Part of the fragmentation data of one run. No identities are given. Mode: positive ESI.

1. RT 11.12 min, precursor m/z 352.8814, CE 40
(98.984,23);
(158.961,71);
(176.971,100)

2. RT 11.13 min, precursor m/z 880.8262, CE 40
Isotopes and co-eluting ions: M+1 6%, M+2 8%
(98.984,9);
(158.961,24);
(176.971,100);
(352.935,48)

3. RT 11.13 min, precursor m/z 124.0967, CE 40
(60.075,10);
(62.066,9);
(83.060,100);
(107.060,22)

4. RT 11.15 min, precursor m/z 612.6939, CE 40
(65.932,33);
(70.065,100);
(72.081,38);
(84.044,43);
(84.081,96);
(86.097,87);
(102.054,39);
(120.081,33);
(127.091,31);
(129.102,49);
(185.848,41);
(232.019,52);
(304.284,46);
(357.905,44)

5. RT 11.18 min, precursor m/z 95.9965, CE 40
(59.943,44);
(81.057,100)

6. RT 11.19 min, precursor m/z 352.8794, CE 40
(98.984,14);
(158.961,48);
(176.971,100)

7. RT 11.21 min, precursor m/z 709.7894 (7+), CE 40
(655.548,40);
(655.747,46);
(661.548,34);
(695.076,27);
(707.502,28);
(709.797,27);
(789.061,29);
(807.410,25);
(807.577,41);
(810.236,38);
(810.414,52);
(810.582,100);
(830.902,40);
(831.406,39)

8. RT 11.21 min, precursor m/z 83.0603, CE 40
(55.054,31);
(70.359,7);
(76.624,6);
(83.060,100)

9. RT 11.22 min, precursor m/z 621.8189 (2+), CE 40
(106.050,42);
(129.102,100);
(172.054,18);
(175.061,18);
(226.967,69);
(227.002,19);
(228.913,34);
(228.936,21);
(248.449,23);
(283.164,19);
(304.279,41);
(304.321,15);
(375.931,17);
(450.031,17)

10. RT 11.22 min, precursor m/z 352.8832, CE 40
(98.984,27);
(158.961,100);
(176.971,97)

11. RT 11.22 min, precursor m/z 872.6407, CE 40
(63.577,58);
(69.213,52);
(69.721,45);
(82.627,49);
(143.695,62);
(225.562,56);
(304.294,100);
(307.623,53);
(308.651,53)

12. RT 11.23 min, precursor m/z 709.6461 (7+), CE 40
(655.747,47);
(655.946,96);
(656.145,91);
(661.351,45);
(661.543,36);
(707.360,47);
(707.503,47);
(707.652,50);
(807.579,40);
(810.408,80);
(810.580,100);
(810.746,58);
(810.914,74);
(831.407,56)

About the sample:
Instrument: Thermo Q Exactive HF-X Orbitrap
Study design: Untargeted metabolomics of mouse cortex and hippocampus compares normal daily sleep, rebound sleep after gentle sleep deprivation, and sickness sleep after LPS injection. All samples were collected at the same time of day to remove circadian effects.
Method: data-dependent MS/MS, positive mode
Run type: pooled QC
This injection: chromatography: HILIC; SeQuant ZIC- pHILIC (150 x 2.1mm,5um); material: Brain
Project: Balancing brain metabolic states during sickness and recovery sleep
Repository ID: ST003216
